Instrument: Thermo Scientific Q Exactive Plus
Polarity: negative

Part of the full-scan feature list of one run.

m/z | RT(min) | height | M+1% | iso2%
859.8886 | 0.66 | 2.4e5 | 85 | -
861.3860 | 0.66 | 2.1e5 | 124 | -
262.9301 | 0.66 | 2.0e5 | - | -
975.8573 | 0.66 | 1.8e5 | 72 | -
156.9629 | 0.66 | 1.8e5 | - | -
974.8553 | 0.66 | 1.7e5 | - | -
558.9090 | 0.66 | 1.6e5 | - | -
795.3816 | 0.66 | 1.6e5 | 123 | -
560.9077 | 0.66 | 1.5e5 | - | -
973.8568 | 0.66 | 1.5e5 | - | -
624.3879 | 0.66 | 1.4e5 | - | -
925.8689 | 0.66 | 1.2e5 | - | -
918.3799 | 0.66 | 1.2e5 | - | -
737.3686 | 0.66 | 1.2e5 | - | -
311.9699 | 0.66 | 1.1e5 | - | -
540.8994 | 0.66 | 1.1e5 | - | -
917.3806 | 0.66 | 1.1e5 | - | -
426.9186 | 0.66 | 9.9e4 | - | -
602.8823 | 0.67 | 9.4e5 | 62 | 68
646.8544 | 0.67 | 8.9e5 | 53 | 52
760.8569 | 0.67 | 8.8e5 | 75 | 87
746.8569 | 0.67 | 8.7e5 | 56 | -
488.9019 | 0.67 | 7.4e5 | - | -
744.8574 | 0.67 | 7.4e5 | - | -
745.8584 | 0.67 | 7.1e5 | - | -
406.9090 | 0.67 | 6.9e5 | - | -
618.8594 | 0.67 | 6.8e5 | - | -
358.9442 | 0.67 | 6.3e5 | 35 | 28
520.8909 | 0.67 | 6.3e5 | 30 | -
115.9893 | 0.67 | 6.1e5 | - | -
434.8716 | 0.67 | 5.5e5 | - | -
292.9294 | 0.67 | 5.2e5 | - | -
504.8800 | 0.67 | 5.0e5 | - | -
178.9490 | 0.67 | 4.9e5 | - | -
876.8656 | 0.67 | 4.6e5 | 60 | 46
619.8605 | 0.67 | 4.6e5 | - | -
776.8353 | 0.67 | 4.5e5 | - | -
875.8665 | 0.67 | 4.1e5 | - | -
489.9043 | 0.67 | 4.0e5 | - | -
490.9000 | 0.67 | 3.9e5 | - | -
620.8573 | 0.67 | 3.7e5 | - | -
868.3762 | 0.67 | 3.3e5 | 82 | -
753.8675 | 0.67 | 3.3e5 | 102 | -
634.8731 | 0.67 | 3.2e5 | - | -
688.8671 | 0.67 | 2.9e5 | 89 | -
874.8660 | 0.67 | 2.9e5 | - | -
990.8343 | 0.67 | 2.8e5 | - | -
746.3572 | 0.67 | 2.8e5 | - | -
810.8587 | 0.67 | 2.7e5 | 126 | -
422.8868 | 0.67 | 2.7e5 | - | -
764.8550 | 0.67 | 2.5e5 | - | -
804.8716 | 0.67 | 2.5e5 | - | -
778.8334 | 0.67 | 2.5e5 | - | -
102.9887 | 0.67 | 2.5e5 | - | -
696.3564 | 0.67 | 2.3e5 | - | -
680.8791 | 0.67 | 2.3e5 | 82 | -
747.3580 | 0.67 | 2.2e5 | - | -
802.8709 | 0.67 | 2.2e5 | 106 | -
697.8553 | 0.67 | 2.2e5 | - | -
86.9937 | 0.67 | 2.2e5 | - | -
716.8595 | 0.67 | 1.8e5 | 59 | 69
606.8782 | 0.67 | 1.8e5 | - | -
687.8673 | 0.67 | 1.7e5 | 111 | -
745.3573 | 0.67 | 1.7e5 | - | -
755.3676 | 0.67 | 1.5e5 | - | -
680.3794 | 0.67 | 1.3e5 | - | -
308.9068 | 0.67 | 1.2e5 | - | -
574.8870 | 0.67 | 1.2e5 | - | -
576.8860 | 0.67 | 1.1e5 | - | -
832.8647 | 0.67 | 9.9e4 | - | -
162.9803 | 0.67 | 9.6e4 | - | -
542.8976 | 0.67 | 8.9e4 | - | -
312.9030 | 0.68 | 2.9e5 | - | -
97.4391 | 0.68 | 2.6e5 | - | -
305.9266 | 0.68 | 2.3e5 | - | -
118.9661 | 0.68 | 1.8e5 | - | -
175.9686 | 0.70 | 7.1e5 | - | -
216.1355 | 0.70 | 1.5e5 | - | -
469.2040 | 0.71 | 8.9e5 | - | -
233.1507 | 0.71 | 4.7e5 | - | -
277.1406 | 0.71 | 2.5e5 | - | -
270.9590 | 0.71 | 2.2e5 | - | -
331.1625 | 0.71 | 1.1e5 | - | -
98.9558 | 0.72 | 6.8e5 | - | -
155.0657 | 0.72 | 6.6e5 | - | -
226.9662 | 0.72 | 6.2e5 | - | -
241.0926 | 0.72 | 3.1e5 | - | -
130.9646 | 0.74 | 3.1e5 | - | -
464.2000 | 0.74 | 1.6e5 | - | -
260.1253 | 0.75 | 5.2e5 | - | -
302.1358 | 0.75 | 3.8e5 | - | -
334.1257 | 0.75 | 3.7e5 | - | -
274.1410 | 0.75 | 2.4e5 | - | -
247.1300 | 0.75 | 2.2e5 | - | -
340.1250 | 0.75 | 2.1e5 | - | -
289.1408 | 0.75 | 1.9e5 | - | -
251.1149 | 0.76 | 7.7e5 | - | -
267.9535 | 0.76 | 6.8e5 | - | -
208.0828 | 0.76 | 6.2e5 | - | -
162.0407 | 0.76 | 5.4e5 | - | -
258.0496 | 0.76 | 5.3e5 | - | -
207.9686 | 0.76 | 4.7e5 | - | -
222.0984 | 0.76 | 4.2e5 | - | -
178.0722 | 0.76 | 3.7e5 | - | -
202.0124 | 0.76 | 2.4e5 | - | -
359.0973 | 0.77 | 9.5e5 | - | -
359.1194 | 0.77 | 9.2e5 | - | -
175.0724 | 0.77 | 9.2e5 | - | -
484.1337 | 0.77 | 8.9e5 | - | -
253.0499 | 0.77 | 8.2e5 | - | -
147.0431 | 0.77 | 8.1e5 | - | -
242.0340 | 0.77 | 6.4e5 | - | -
402.1252 | 0.77 | 6.3e5 | - | -
182.0129 | 0.77 | 5.7e5 | - | -
206.0669 | 0.77 | 5.2e5 | - | -
250.0933 | 0.77 | 5.1e5 | - | -
157.0617 | 0.77 | 4.6e5 | - | -
293.0990 | 0.77 | 4.3e5 | - | -
253.1194 | 0.77 | 4.2e5 | - | -
219.0623 | 0.77 | 4.2e5 | - | -
379.1359 | 0.77 | 4.2e5 | - | -
246.0731 | 0.77 | 4.0e5 | - | -
245.0335 | 0.77 | 3.8e5 | - | -
199.0379 | 0.77 | 3.8e5 | - | -
790.2519 | 0.77 | 3.8e5 | - | -
209.0303 | 0.77 | 3.6e5 | - | -
701.1894 | 0.77 | 3.3e5 | - | -
293.1356 | 0.77 | 2.3e5 | - | -
268.0860 | 0.79 | 7.9e5 | - | -
539.1384 | 0.79 | 7.1e5 | - | -
217.0478 | 0.79 | 6.8e5 | - | -
164.0387 | 0.79 | 6.4e5 | - | -
416.1412 | 0.79 | 6.0e5 | - | -
628.1758 | 0.79 | 6.0e5 | - | -
468.1403 | 0.79 | 5.8e5 | - | -
247.0400 | 0.79 | 5.7e5 | - | -
275.0540 | 0.79 | 5.4e5 | - | -
80.9650 | 0.79 | 5.2e5 | - | -
152.9958 | 0.79 | 4.9e5 | - | -
318.1306 | 0.79 | 3.8e5 | - | -
352.1279 | 0.79 | 3.6e5 | - | -
212.0234 | 0.79 | 3.5e5 | - | -
272.0553 | 0.79 | 3.2e5 | - | -
281.9690 | 0.79 | 3.0e5 | - | -
110.9851 | 0.79 | 2.9e5 | - | -
335.0750 | 0.79 | 2.9e5 | - | -
405.0707 | 0.79 | 2.9e5 | - | -
258.0384 | 0.79 | 2.8e5 | - | -
208.0463 | 0.79 | 2.8e5 | - | -
137.9865 | 0.79 | 1.7e5 | - | -
143.0349 | 0.80 | 9.3e5 | - | -
239.0774 | 0.80 | 8.4e5 | - | -
357.1040 | 0.80 | 7.7e5 | - | -
386.1301 | 0.80 | 7.3e5 | - | -
516.2045 | 0.80 | 6.7e5 | - | -
387.0602 | 0.80 | 6.0e5 | - | -
369.0675 | 0.80 | 5.9e5 | - | -
311.1095 | 0.80 | 5.6e5 | - | -
294.0832 | 0.80 | 5.6e5 | - | -
347.0753 | 0.80 | 5.6e5 | - | -
389.1307 | 0.80 | 5.3e5 | - | -
356.1203 | 0.80 | 4.9e5 | - | -
650.2145 | 0.80 | 4.7e5 | - | -
264.0726 | 0.80 | 4.3e5 | - | -
343.1246 | 0.80 | 3.9e5 | - | -
278.0879 | 0.80 | 3.4e5 | - | -
230.0070 | 0.80 | 3.1e5 | - | -
403.0549 | 0.80 | 3.1e5 | - | -
318.0503 | 0.80 | 3.1e5 | - | -
509.1291 | 0.80 | 3.1e5 | - | -
371.0832 | 0.80 | 2.9e5 | - | -
317.0646 | 0.80 | 2.9e5 | - | -
118.9307 | 0.80 | 2.8e5 | - | -
517.1402 | 0.80 | 2.4e5 | - | -
420.0919 | 0.80 | 2.3e5 | - | -
277.0243 | 0.80 | 2.3e5 | - | -
208.0285 | 0.80 | 2.3e5 | - | -
460.1672 | 0.80 | 2.2e5 | - | -
636.1980 | 0.80 | 1.9e5 | - | -
88.0040 | 0.80 | 1.7e5 | - | -
367.1357 | 0.81 | 9.2e5 | - | -
217.0829 | 0.81 | 8.9e5 | - | -
131.0350 | 0.81 | 8.9e5 | - | -
287.0539 | 0.81 | 7.7e5 | - | -
549.1672 | 0.81 | 7.6e5 | - | -
353.1200 | 0.81 | 7.3e5 | - | -
345.0965 | 0.81 | 7.0e5 | - | -
222.9917 | 0.81 | 6.6e5 | - | -
185.0568 | 0.81 | 5.3e5 | - | -
252.0546 | 0.81 | 4.8e5 | - | -
361.0904 | 0.81 | 4.4e5 | - | -
244.0938 | 0.81 | 4.0e5 | - | -
152.9863 | 0.81 | 3.6e5 | - | -
290.0992 | 0.81 | 3.0e5 | - | -
430.1196 | 0.81 | 2.9e5 | - | -
211.0824 | 0.81 | 2.2e5 | - | -
173.0931 | 0.83 | 9.5e5 | - | -
236.0776 | 0.83 | 7.9e5 | - | -
146.0566 | 0.83 | 7.8e5 | - | -
470.1512 | 0.83 | 7.7e5 | - | -
